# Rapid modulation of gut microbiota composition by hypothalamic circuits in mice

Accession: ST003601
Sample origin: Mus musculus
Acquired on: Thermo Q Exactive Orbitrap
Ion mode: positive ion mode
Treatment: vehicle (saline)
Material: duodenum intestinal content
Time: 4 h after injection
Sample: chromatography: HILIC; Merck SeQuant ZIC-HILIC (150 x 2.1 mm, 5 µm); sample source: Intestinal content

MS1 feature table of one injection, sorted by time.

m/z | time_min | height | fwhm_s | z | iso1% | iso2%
263.139 | 8.24 | 4.0e5 | 13 | - | - | -
770.566 | 8.24 | 3.5e5 | 13 | - | - | -
140.082 | 8.24 | 2.6e5 | 10 | - | - | -
742.574 | 8.24 | 1.6e5 | 10 | - | - | -
798.595 | 8.24 | 1.2e5 | 13 | - | - | -
144.081 | 8.29 | 1.3e6 | 10 | - | - | -
167.083 | 8.29 | 1.0e6 | 10 | - | - | -
84.283 | 8.29 | 9.9e5 | 13 | - | - | -
629.386 | 8.29 | 7.5e5 | 10 | - | - | -
87.510 | 8.29 | 5.4e5 | 13 | - | - | -
758.497 | 8.29 | 4.2e5 | 13 | - | - | -
399.260 | 8.29 | 3.8e5 | 17 | - | - | -
83.064 | 8.29 | 3.3e5 | 36 | - | - | -
184.072 | 8.29 | 1.3e5 | 23 | - | - | -
443.286 | 8.29 | 6.7e4 | 17 | - | - | -
772.584 | 8.35 | 1.1e6 | 20 | 1 | 47 | -
189.640 | 8.35 | 3.4e5 | 13 | - | - | -
744.553 | 8.35 | 2.7e5 | 13 | - | - | -
116.107 | 8.35 | 2.7e5 | 13 | - | - | -
184.065 | 8.35 | 1.0e5 | 23 | - | - | -
800.614 | 8.40 | 6.9e5 | 23 | 1 | 41 | -
196.648 | 8.40 | 1.4e5 | 13 | - | - | -
861.668 | 8.46 | 1.6e6 | 10 | - | - | -
307.222 | 8.46 | 1.0e6 | 10 | - | - | -
890.702 | 8.46 | 5.9e5 | 10 | - | - | -
814.628 | 8.46 | 4.6e5 | 26 | - | - | -
132.143 | 8.51 | 1.8e6 | 22 | - | - | -
61.040 | 8.51 | 1.6e6 | 36 | - | - | -
173.128 | 8.51 | 9.5e5 | 13 | - | - | -
263.139 | 8.51 | 6.4e5 | 13 | - | - | -
288.191 | 8.51 | 5.0e5 | 19 | - | - | -
429.270 | 8.51 | 4.6e5 | 26 | - | - | -
85.084 | 8.51 | 2.1e5 | 13 | - | - | -
92.002 | 8.56 | 1.6e6 | 16 | - | - | -
373.244 | 8.56 | 1.6e6 | 13 | - | - | -
74.096 | 8.56 | 6.4e5 | 16 | - | - | -
72.081 | 8.56 | 5.0e5 | 19 | - | - | -
75.031 | 8.56 | 4.4e5 | 13 | - | - | -
780.548 | 8.56 | 2.5e5 | 22 | - | - | -
385.243 | 8.56 | 1.7e5 | 19 | - | - | -
290.159 | 8.61 | 4.0e5 | 26 | - | - | -
811.668 | 8.67 | 1.3e6 | 10 | - | - | -
470.297 | 8.67 | 1.3e6 | 13 | - | - | -
134.081 | 8.67 | 1.2e6 | 10 | - | - | -
144.982 | 8.67 | 1.2e6 | 22 | - | - | -
182.985 | 8.67 | 1.1e6 | 22 | - | - | -
149.136 | 8.67 | 1.0e6 | 10 | - | - | -
240.102 | 8.67 | 9.2e5 | 19 | - | - | -
110.020 | 8.67 | 8.1e5 | 39 | - | - | -
360.191 | 8.67 | 8.1e5 | 10 | - | - | -
146.980 | 8.67 | 7.0e5 | 22 | - | - | -
159.113 | 8.67 | 6.2e5 | 16 | - | - | -
76.076 | 8.67 | 5.7e5 | 32 | - | - | -
445.265 | 8.67 | 3.3e5 | 13 | - | - | -
326.207 | 8.67 | 1.8e5 | 29 | - | - | -
105.104 | 8.72 | 1.6e6 | 26 | - | - | -
403.254 | 8.72 | 1.5e6 | 13 | - | - | -
312.191 | 8.72 | 1.2e6 | 10 | - | - | -
137.046 | 8.72 | 1.2e6 | 35 | - | - | -
132.112 | 8.72 | 9.5e5 | 13 | - | - | -
389.239 | 8.72 | 9.0e5 | 10 | - | - | -
359.228 | 8.72 | 7.9e5 | 29 | - | - | -
231.170 | 8.72 | 7.7e5 | 10 | - | - | -
318.202 | 8.72 | 7.0e5 | 10 | - | - | -
729.589 | 8.72 | 6.6e5 | 10 | - | - | -
759.635 | 8.72 | 6.3e5 | 10 | - | - | -
300.191 | 8.72 | 5.9e5 | 10 | - | - | -
320.163 | 8.72 | 4.4e5 | 16 | - | - | -
141.123 | 8.72 | 4.0e5 | 16 | - | - | -
415.255 | 8.72 | 2.9e5 | 13 | - | - | -
87.044 | 8.72 | 2.8e5 | 32 | - | - | -
115.087 | 8.72 | 2.5e5 | 23 | - | - | -
124.059 | 8.72 | 2.5e5 | 90 | - | - | -
810.599 | 8.72 | 2.4e5 | 19 | - | - | -
146.110 | 8.72 | 2.3e5 | 16 | - | - | -
146.070 | 8.72 | 2.2e5 | 16 | - | - | -
121.084 | 8.72 | 1.7e5 | 23 | - | - | -
224.012 | 8.72 | 1.5e5 | 29 | - | - | -
195.122 | 8.72 | 1.3e5 | 19 | - | - | -
444.281 | 8.72 | 1.3e5 | 16 | - | - | -
371.228 | 8.72 | 1.2e5 | 29 | - | - | -
156.138 | 8.72 | 1.1e5 | 42 | - | - | -
173.128 | 8.77 | 1.5e6 | 13 | - | - | -
161.092 | 8.77 | 1.2e6 | 13 | - | - | -
345.213 | 8.77 | 5.7e5 | 10 | - | - | -
147.115 | 8.77 | 4.1e5 | 16 | - | - | -
184.065 | 8.77 | 3.8e5 | 10 | - | - | -
442.266 | 8.77 | 3.4e5 | 19 | - | - | -
128.082 | 8.77 | 9.7e4 | 48 | - | - | -
719.568 | 8.83 | 4.6e5 | 16 | - | - | -
184.072 | 8.83 | 4.5e5 | 26 | - | - | -
150.077 | 8.83 | 3.8e5 | 13 | - | - | -
146.165 | 8.83 | 2.4e5 | 16 | - | - | -
431.250 | 8.83 | 2.0e5 | 16 | - | - | -
158.117 | 8.83 | 1.8e5 | 19 | - | - | -
88.112 | 8.83 | 1.5e5 | 29 | - | - | -
132.138 | 8.88 | 7.3e5 | 19 | - | - | -
144.081 | 8.88 | 6.1e5 | 19 | - | - | -
130.109 | 8.88 | 5.5e5 | 19 | - | - | -
126.066 | 8.88 | 5.2e5 | 16 | - | - | -
359.103 | 8.88 | 4.9e5 | 13 | - | - | -
118.065 | 8.88 | 4.6e5 | 13 | - | - | -
88.076 | 8.88 | 4.0e5 | 26 | - | - | -
391.200 | 8.88 | 3.1e5 | 10 | - | - | -
560.308 | 8.88 | 2.9e5 | 19 | - | - | -
547.358 | 8.88 | 2.7e5 | 10 | - | - | -
360.212 | 8.88 | 2.4e5 | 26 | - | - | -
417.234 | 8.88 | 1.8e5 | 32 | - | - | -
474.292 | 8.88 | 1.6e5 | 19 | - | - | -
233.149 | 8.93 | 1.9e6 | 13 | - | - | -
480.344 | 8.93 | 1.8e6 | 10 | 1 | 28 | -
170.081 | 8.93 | 1.2e6 | 10 | - | - | -
120.102 | 8.93 | 9.2e5 | 10 | - | - | -
176.128 | 8.93 | 8.8e5 | 16 | - | - | -
223.107 | 8.93 | 6.2e5 | 13 | - | - | -
274.176 | 8.93 | 4.2e5 | 23 | - | - | -
112.076 | 8.93 | 2.5e5 | 23 | - | - | -
114.055 | 8.93 | 2.3e5 | 10 | - | - | -
186.112 | 8.93 | 1.7e5 | 19 | - | - | -
300.201 | 8.93 | 6.0e4 | 32 | - | - | -
84.081 | 8.99 | 1.1e6 | 39 | - | - | -
550.386 | 8.99 | 8.7e5 | 10 | - | - | -
171.149 | 8.99 | 3.3e5 | 16 | - | - | -
131.082 | 8.99 | 2.6e5 | 16 | - | - | -
377.185 | 8.99 | 1.9e5 | 23 | - | - | -
182.081 | 8.99 | 1.6e5 | 23 | - | - | -
171.113 | 8.99 | 1.4e5 | 23 | - | - | -
162.076 | 9.04 | 1.1e6 | 10 | - | - | -
113.071 | 9.04 | 8.6e5 | 10 | - | - | -
83.063 | 9.04 | 8.5e5 | 23 | - | - | -
267.134 | 9.04 | 7.2e5 | 13 | - | - | -
101.071 | 9.04 | 9.1e4 | 26 | - | - | -
518.324 | 9.10 | 1.2e6 | 13 | 1 | 28 | -
168.077 | 9.10 | 2.9e5 | 131 | - | - | -
163.079 | 9.10 | 2.6e5 | 13 | - | - | -
84.044 | 9.10 | 6.7e4 | 35 | - | - | -
174.128 | 9.10 | 5.2e4 | 36 | - | - | -
138.049 | 9.15 | 1.9e6 | 13 | - | - | -
482.324 | 9.15 | 1.4e6 | 10 | - | - | -
158.068 | 9.15 | 1.4e6 | 10 | - | - | -
155.069 | 9.15 | 1.4e6 | 13 | - | - | -
112.050 | 9.15 | 1.3e6 | 13 | - | - | -
104.053 | 9.15 | 1.1e6 | 13 | - | - | -
630.308 | 9.15 | 1.0e6 | 13 | - | - | -
297.144 | 9.15 | 9.1e5 | 13 | 1 | 12 | -
114.091 | 9.15 | 8.6e5 | 29 | - | - | -
172.097 | 9.15 | 8.5e5 | 19 | - | - | -
151.058 | 9.15 | 8.5e5 | 10 | - | - | -
102.055 | 9.15 | 5.3e5 | 16 | - | - | -
147.076 | 9.15 | 3.3e5 | 26 | - | - | -
83.081 | 9.15 | 3.1e5 | 61 | - | - | -
533.325 | 9.15 | 2.7e5 | 13 | - | - | -
286.176 | 9.15 | 2.4e5 | 16 | - | - | -
120.056 | 9.15 | 2.3e5 | 93 | - | - | -
476.306 | 9.15 | 7.7e4 | 26 | - | - | -
186.076 | 9.15 | 6.5e4 | 32 | - | - | -
95.057 | 9.15 | 6.2e4 | 19 | - | - | -
122.060 | 9.15 | 5.8e4 | 32 | - | - | -
137.046 | 9.21 | 1.5e6 | 80 | - | - | -
202.118 | 9.21 | 7.8e5 | 16 | 1 | 9 | -
187.108 | 9.21 | 2.3e5 | 13 | - | - | -
136.087 | 9.21 | 2.2e5 | 13 | - | - | -
357.213 | 9.21 | 1.5e5 | 19 | - | - | -
130.061 | 9.21 | 1.5e5 | 16 | - | - | -
140.082 | 9.21 | 1.4e5 | 22 | - | - | -
209.092 | 9.21 | 7.8e4 | 64 | - | - | -
170.092 | 9.21 | 7.7e4 | 22 | - | - | -
117.074 | 9.21 | 5.9e4 | 22 | - | - | -
121.099 | 9.26 | 9.9e5 | 13 | - | - | -
124.100 | 9.26 | 6.8e5 | 13 | - | - | -
67.042 | 9.26 | 5.7e5 | 87 | - | - | -
60.081 | 9.26 | 5.7e5 | 80 | - | - | -
318.202 | 9.26 | 4.5e5 | 13 | - | - | -
144.065 | 9.26 | 3.8e5 | 13 | - | - | -
161.092 | 9.26 | 2.2e5 | 16 | - | - | -
430.265 | 9.26 | 1.7e5 | 29 | - | - | -
243.134 | 9.26 | 1.7e5 | 19 | - | - | -
184.933 | 9.26 | 1.3e5 | 32 | - | - | -
172.956 | 9.26 | 1.3e5 | 19 | - | - | -
461.259 | 9.26 | 1.1e5 | 19 | - | - | -
166.072 | 9.26 | 1.0e5 | 22 | - | - | -
106.052 | 9.26 | 9.9e4 | 32 | - | - | -
107.087 | 9.26 | 9.5e4 | 19 | - | - | -
198.097 | 9.31 | 1.6e6 | 13 | - | - | -
120.098 | 9.31 | 8.5e5 | 13 | - | - | -
304.186 | 9.31 | 2.0e5 | 29 | - | - | -
116.082 | 9.31 | 1.5e5 | 9 | - | - | -
217.155 | 9.31 | 1.1e5 | 29 | - | - | -
137.066 | 9.31 | 7.3e4 | 19 | - | - | -
176.128 | 9.36 | 3.8e5 | 16 | - | - | -
179.064 | 9.36 | 7.7e4 | 45 | - | - | -
109.072 | 9.36 | 5.4e4 | 19 | - | - | -
167.048 | 9.42 | 1.1e6 | 10 | - | - | -
375.223 | 9.42 | 6.9e5 | 13 | - | - | -
111.055 | 9.42 | 2.0e5 | 51 | - | - | -
181.133 | 9.42 | 3.8e4 | 19 | - | - | -
177.043 | 9.47 | 1.5e6 | 22 | - | - | -
105.042 | 9.47 | 7.0e5 | 32 | - | - | -
71.037 | 9.47 | 3.5e5 | 22 | - | - | -
117.102 | 9.47 | 1.5e5 | 19 | - | - | -
